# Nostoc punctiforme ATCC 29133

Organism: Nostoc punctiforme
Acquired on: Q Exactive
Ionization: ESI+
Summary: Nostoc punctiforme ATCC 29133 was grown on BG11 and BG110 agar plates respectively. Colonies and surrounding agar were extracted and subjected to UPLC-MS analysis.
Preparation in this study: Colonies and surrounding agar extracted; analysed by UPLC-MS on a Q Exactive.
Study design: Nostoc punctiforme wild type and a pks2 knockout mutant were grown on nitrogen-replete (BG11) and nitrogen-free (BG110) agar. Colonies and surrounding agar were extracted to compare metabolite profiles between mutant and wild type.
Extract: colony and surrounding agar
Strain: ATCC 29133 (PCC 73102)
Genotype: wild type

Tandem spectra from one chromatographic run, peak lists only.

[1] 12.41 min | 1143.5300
m/z	rel_int
266.8077	4
298.7862	5
487.2860	44
488.2908	6
607.2429	35
608.2466	5
633.2267	40
634.2280	6
700.3945	6
803.6217	4
949.0842	4
1021.4955	6
1075.5420	6
1076.5361	5
1089.2789	5
1095.5006	6
1096.4935	7
1097.5195	100
1098.5233	76
1099.5272	7

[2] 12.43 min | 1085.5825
m/z	rel_int
130.0861	9
267.1692	11
303.8089	8
336.1959	8
352.2592	12
380.2528	29
448.2176	74
449.2200	12
467.2836	12
491.2822	10
534.2906	8
551.3187	14
552.3167	9
577.3003	74
638.3480	9
639.3461	9
686.3857	12
694.6436	9
697.3458	10
714.3781	62
715.3813	28
732.3849	11
783.2604	9
783.3989	13
784.3917	30
801.4149	48
802.4119	10
843.4572	100
844.4547	50
845.4258	8
930.4874	50
931.4903	32
949.2665	9
956.5070	67
957.5119	24
1076.6923	15

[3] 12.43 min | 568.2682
m/z	rel_int
84.0808	3
107.9669	3
408.2011	5
408.7033	2
413.1923	4
422.1967	5
422.6994	4
430.2139	3
430.7058	3
447.2065	5
474.7263	3
480.7271	5
481.2277	3
489.7331	5
490.2365	2
494.8161	3
497.7385	6
498.2404	3
503.7291	6
504.2307	3
520.7505	4
543.7465	2
544.2573	6
544.7579	5
546.2560	14
546.7567	10
547.2587	5
552.2561	24
552.7576	17
553.2617	17
553.7628	14
554.2640	6
559.2642	10
559.7648	7
560.2632	4
568.2688	100

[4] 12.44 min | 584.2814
m/z	rel_int
373.6899	4
408.2004	9
422.1992	9
422.6991	5
438.2074	5
447.2050	6
454.8265	4
489.7322	9
490.2327	4
544.2590	8
544.7601	5
553.2629	17
553.7644	10
559.2637	17
559.7638	13
560.2620	7
568.2687	100
568.7701	65
569.2716	30
569.7697	7
584.2809	16

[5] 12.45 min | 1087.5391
m/z	rel_int
84.0808	3
88.9515	2
130.0858	3
199.1076	3
249.1583	5
267.1691	21
352.2593	3
420.2238	5
448.2173	16
449.2223	4
506.2973	4
715.3549	3
767.3804	3
801.3975	3
921.5015	3
956.7171	3
1087.5381	100

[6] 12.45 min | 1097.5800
m/z	rel_int
84.0810	29
130.0859	40
267.1697	12
279.1685	42
308.1949	14
336.1895	34
364.2585	13
366.2021	9
392.2529	26
420.2231	12
437.2735	10
479.2877	12
487.2859	31
535.3210	39
536.3165	14
563.3189	92
564.3215	29
607.2436	47
608.2474	11
622.3457	29
633.2197	13
650.3477	34
698.3800	58
699.3832	29
708.3601	11
709.3589	26
726.3770	100
727.3770	44
768.3853	10
785.4164	25
795.4008	25
796.3974	16
813.4122	77
814.4123	38
856.4402	12
892.4345	11

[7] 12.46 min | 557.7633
m/z	rel_int
86.0965	5
92.0458	6
107.9669	25
128.1065	12
232.9263	12
250.9373	11
308.1982	18
313.2711	5
336.1893	9
353.2158	5
356.9088	10
362.8851	32
380.8940	23
385.9009	10
404.7032	18
404.8492	5
418.6989	22
419.1978	14
427.7070	13
464.8120	6
469.0342	12
474.8296	13
475.2122	11
483.8083	10
486.2344	36
486.7353	27
487.2401	5
492.8419	13
509.2367	34
509.7393	19
516.3551	77
517.3577	30
546.7662	8
549.2507	9
549.7540	5
557.7624	100

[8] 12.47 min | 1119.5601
m/z	rel_int
105.8565	1
106.9531	2
114.8819	2
171.8219	2
471.5714	2
543.2767	3
580.9653	2
585.2612	3
599.2767	18
600.2860	6
681.2736	2
777.9753	2
1087.5422	16
1088.5436	12
1119.5667	100

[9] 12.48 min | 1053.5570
m/z	rel_int
84.0809	16
181.0964	23
209.0911	17
249.1590	27
267.1689	100
279.1321	18
285.1547	16
296.1600	19
308.1956	45
336.1900	64
340.1850	25
364.1841	31
364.2238	12
382.2315	20
420.2226	27
433.2421	61
434.2454	15
448.2176	49
451.2529	43
491.2844	98
492.2869	21
506.2943	16
546.2548	17
546.3275	16
563.2795	16
604.3718	14
606.3482	35
607.3488	13
620.3372	16
812.4069	13
863.4279	46
864.4280	17
880.4521	45
881.4456	37
898.4621	48
899.4652	24

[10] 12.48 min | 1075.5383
m/z	rel_int
513.2664	39
514.2690	10
585.2626	30
586.2647	8
1075.5392	100

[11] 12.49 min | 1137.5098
m/z	rel_int
601.2284	19
602.2267	6
627.2056	13
878.3903	9
1091.5050	100
1092.5050	69
1093.5013	6

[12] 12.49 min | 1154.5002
m/z	rel_int
601.2268	14
602.2305	6
627.2075	12
878.3894	8
1091.5046	100
1092.5037	78
1093.5074	9
1152.5890	15

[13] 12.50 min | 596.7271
m/z	rel_int
104.1070	11
107.9669	29
288.9200	5
308.1955	12
336.1898	9
362.8839	4
414.0954	9
429.8517	4
432.1053	10
458.6734	100
459.1750	56
459.6755	18
484.9928	8
503.2531	13
504.2546	4
546.2568	4
546.7563	8
565.2292	77
565.7294	65
566.2288	30
566.7304	9

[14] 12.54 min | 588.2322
m/z	rel_int
107.9668	8
282.9043	6
288.9213	10
350.8912	27
414.0954	8
432.1075	11
458.6739	100
459.1750	52
459.6776	15
461.8280	5
471.6629	7
480.8466	5
496.8275	5
503.2536	14
504.2565	5
529.2333	5
546.2564	12
546.7595	10
565.2294	55
565.7295	46
566.2294	20
566.7300	6
568.2654	6

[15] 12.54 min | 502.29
m/z	rel_int
90.9768	7
92.0462	5
107.9668	34
120.9658	8
214.9169	7
220.9333	8
232.9272	49
250.9374	42
255.9436	12
267.9274	6
273.9533	6
282.9031	9
339.2857	7
350.8904	28
370.9919	6
388.8439	8
392.8558	10
416.8355	7
427.2209	5
441.2354	19
442.2402	6
445.2302	31
446.2370	10
459.2464	100
460.2497	21
502.2866	7

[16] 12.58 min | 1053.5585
m/z	rel_int
84.0809	20
181.0965	21
209.0913	26
249.1585	29
267.1693	99
279.1328	16
285.1531	21
296.1591	28
308.1953	49
336.1904	72
340.1858	23
364.1845	44
364.2229	14
382.2326	23
420.2234	29
433.2428	78
434.2443	16
448.2171	56
449.2742	15
451.2535	54
491.2843	100
492.2880	24
506.2960	17
546.2551	16
546.3282	15
563.2811	15
606.3475	43
620.3362	15
811.3972	18
812.4097	14
863.4277	56
864.4288	21
880.4532	64
881.4469	55
898.4625	51
899.4650	35

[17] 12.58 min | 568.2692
m/z	rel_int
399.1960	7
399.6976	5
413.1929	13
413.6909	8
422.1986	10
422.6999	4
429.2068	5
480.7267	23
481.2280	12
481.7306	5
496.7395	7
497.2404	7
503.7293	19
504.2309	14
504.7322	6
519.7419	7
543.2507	8
543.7471	10
544.2499	7
546.2557	7
546.7557	5
552.2560	100
552.7572	63
553.2598	29
553.7610	10
554.2626	5
559.2634	7
560.2684	7
568.2684	51

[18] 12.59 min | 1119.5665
m/z	rel_int
84.0452	1
233.0909	2
499.8795	2
525.2709	2
599.2783	7
1087.5398	21
1088.5435	13
1089.5426	2
1119.5645	100

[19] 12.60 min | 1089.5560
m/z	rel_int
83.1085	3
92.0464	4
102.0926	2
167.1202	2
252.9296	2
273.2224	3
513.2688	5
527.2816	27
528.2804	5
585.2621	21
599.2784	17
600.2763	3
601.2264	3
639.8414	3
885.4695	3
1089.5526	100

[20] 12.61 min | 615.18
m/z	rel_int
54.0711	1
89.0598	1
107.9669	15
273.2101	2
288.9203	2
350.8907	4
362.8844	2
368.9426	2
458.6744	2
499.4230	2
500.8002	2
613.3354	13
615.1781	100

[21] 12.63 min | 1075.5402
m/z	rel_int
92.0395	2
513.2663	44
514.2699	11
585.2618	24
586.2646	8
1075.5388	100

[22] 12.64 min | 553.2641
m/z	rel_int
84.0810	6
107.9668	3
267.1692	5
288.9211	3
308.1953	8
322.2109	13
323.2142	3
336.1892	3
350.2059	6
350.8906	3
365.6921	4
400.2036	7
400.7048	3
407.1917	3
414.2005	9
414.6984	7
423.2062	6
423.7071	4
444.8365	5
474.7272	3
481.7344	20
482.2367	11
482.7369	4
491.2846	3
496.2315	3
497.7285	5
498.2329	3
504.7369	17
505.2376	10
505.3013	7
505.7382	2
506.3048	3
544.2579	6
544.7552	9
545.2542	4
553.2637	100

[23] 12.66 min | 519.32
m/z	rel_int
89.0599	6
90.9770	11
102.0913	27
107.9668	100
133.0858	5
167.0546	11
249.9171	6
267.9278	52
282.9040	11
285.9379	15
290.9434	10
299.0603	34
321.0154	5
350.8909	22
374.8473	5
392.8575	17
404.8491	16
404.9679	18
433.8298	5
448.8447	9
519.3202	28

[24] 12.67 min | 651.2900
m/z	rel_int
107.9668	17
155.0098	13
229.0458	4
325.2724	100
326.2752	21
350.8923	5
464.6733	5
465.1746	5

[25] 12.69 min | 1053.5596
m/z	rel_int
84.0813	25
209.0920	27
234.1130	8
249.1596	11
267.1694	100
268.1719	9
279.1342	9
285.1548	10
296.1573	12
308.1947	53
336.1914	63
340.1845	26
364.1854	28
420.2224	30
433.2432	70
434.2448	11
437.2757	9
448.2175	39
449.2190	8
451.2530	49
477.2686	9
491.2845	90
492.2882	12
534.2917	8
563.2800	13
580.6284	7
606.3493	36
607.3602	9
811.3848	22
863.4228	53
864.4269	11
880.4451	59
881.4494	58
898.4601	41
899.4656	12
924.2111	7

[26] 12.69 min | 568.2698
m/z	rel_int
107.9669	6
399.1961	9
413.1930	12
413.6918	8
422.1976	8
422.6990	4
429.2062	5
437.3950	4
480.7272	24
481.2289	14
481.7325	5
494.8184	5
496.7406	10
497.2416	6
497.7296	6
503.7291	26
504.2308	14
504.7292	5
519.7426	7
520.2418	5
543.2505	8
543.7451	12
544.2490	5
552.2560	100
552.7574	66
553.2582	27
553.7604	10
559.2662	5
560.2612	4
568.2687	42

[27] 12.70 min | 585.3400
m/z	rel_int
107.9668	5
123.1166	32
176.0913	4
202.1069	11
216.1222	100
217.1256	11
324.2145	7
371.2158	65
372.2195	13
525.1882	4
585.3438	27

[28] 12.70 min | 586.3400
m/z	rel_int
107.9669	6
123.1167	28
176.0911	4
202.1070	6
216.1222	100
217.1256	15
324.2148	7
371.2159	45
372.2190	11
586.3479	8

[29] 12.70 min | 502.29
m/z	rel_int
90.9768	6
107.9669	27
120.9657	8
164.0074	5
214.9167	5
220.9337	6
232.9273	40
250.9377	36
255.9424	11
267.9272	6
273.9529	7
282.9036	6
288.9211	5
339.2880	10
350.8912	17
388.8419	5
392.8579	5
416.8377	6
427.2215	6
441.2365	17
445.2302	28
446.2338	7
459.2460	100
460.2502	23
502.2902	9

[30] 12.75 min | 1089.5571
m/z	rel_int
85.1186	2
92.0469	7
290.2302	2
343.8601	2
527.2814	32
528.2834	9
585.2616	23
586.2631	6
612.6516	3
1089.5548	100

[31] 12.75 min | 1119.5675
m/z	rel_int
94.0655	2
138.9998	3
172.1907	3
224.1396	3
330.8015	3
464.0101	3
526.2584	3
757.1614	3
897.3626	3
1025.9159	4
1087.5275	18
1088.5363	12
1119.5651	100

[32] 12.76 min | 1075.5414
m/z	rel_int
78.0311	4
407.0711	4
513.2674	39
585.2565	32
859.9291	5
1075.5388	100

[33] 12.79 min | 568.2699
m/z	rel_int
107.9667	12
128.1065	4
308.1942	7
336.1891	5
399.1943	9
413.1926	16
413.6895	7
422.1984	8
429.2066	5
430.1961	5
430.6935	5
437.3950	8
480.7269	23
481.2279	12
488.7439	7
494.8189	7
496.7386	9
497.2414	5
497.7306	11
498.2290	6
503.7289	24
504.2302	12
504.7302	5
511.7448	6
519.7451	6
520.7355	11
543.2516	8
543.7482	13
552.2561	100
552.7574	67
553.2591	27
553.7573	9
559.7637	6
560.2697	26
560.7707	19
568.2681	38

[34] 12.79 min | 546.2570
m/z	rel_int
92.0469	3
107.9668	11
128.1065	4
195.0028	3
267.1693	5
299.8926	4
308.1952	24
309.1980	5
317.9042	5
334.8932	2
336.1912	10
337.1924	4
358.6848	5
371.6932	5
393.1938	9
407.1923	12
407.6881	16
408.1907	5
416.1980	8
416.6974	4
416.8376	6
454.8285	18
472.8384	4
474.7274	26
475.2290	16
475.7296	4
485.2610	4
491.2854	12
492.2870	4
497.7306	17
498.2312	12
498.7324	6
537.2526	7
537.7490	6
538.2483	7
546.2557	100

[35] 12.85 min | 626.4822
m/z	rel_int
83.0482	2
87.0330	2
107.9672	10
119.1023	2
220.0873	2
223.9837	2
256.2626	16
257.2658	3
300.2892	11
491.5307	3
520.4157	3
608.4723	12
626.4807	100

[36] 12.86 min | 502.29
m/z	rel_int
90.9770	5
107.9667	27
120.9663	7
164.0076	6
214.9173	6
220.9336	5
232.9270	38
250.9375	29
255.9425	8
267.9280	6
273.9537	5
339.2892	10
350.8907	11
370.9910	5
388.8434	5
416.8384	5
427.2188	6
441.2356	16
442.2381	5
445.2312	28
446.2346	8
459.2461	100
460.2498	23
502.2891	10

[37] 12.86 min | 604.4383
m/z	rel_int
92.0464	4
94.1306	1
107.9669	15
108.0740	2
277.0429	2
282.9073	2
334.8920	2
350.8897	6
451.4987	2
471.2589	2
471.8185	2
475.2122	3
488.7961	3
542.1782	9
543.1815	2
604.4374	100

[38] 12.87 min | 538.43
m/z	rel_int
90.9768	5
92.0396	3
98.9841	1
107.9668	19
167.0549	1
256.2625	15
282.9040	12
285.2426	3
299.0609	6
300.0621	5
300.2874	9
300.9143	5
318.3110	1
323.9310	2
344.3143	2
350.8915	2
367.8780	2
421.8396	5
424.3154	2
439.3424	2
449.1961	1
451.3434	2
452.8222	2
453.3641	5
471.3778	2
475.2118	5
476.3928	2
497.3485	3
499.3652	33
520.4213	3
521.4213	2
538.4292	100

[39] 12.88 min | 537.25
m/z	rel_int
90.9766	3
107.9669	21
165.9556	2
167.0546	4
220.9336	3
239.0943	3
255.0760	2
256.2619	14
282.9040	21
284.9178	2
285.2406	2
289.9340	2
299.0603	26
300.0614	8
300.2893	9
300.9142	11
301.0587	4
302.9284	8
323.9305	3
350.8913	2
367.8822	2
415.0341	2
421.3324	3
421.8405	7
428.8455	2
449.1964	4
466.8163	4
475.2081	2
476.3916	3
479.3375	4
492.2379	3
497.3498	2
520.4182	9
537.2496	100

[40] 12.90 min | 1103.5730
m/z	rel_int
307.1366	5
325.1457	4
358.2088	10
386.2032	4
442.2039	6
488.2089	10
541.2978	100
542.3003	25
585.2628	43
586.2678	12
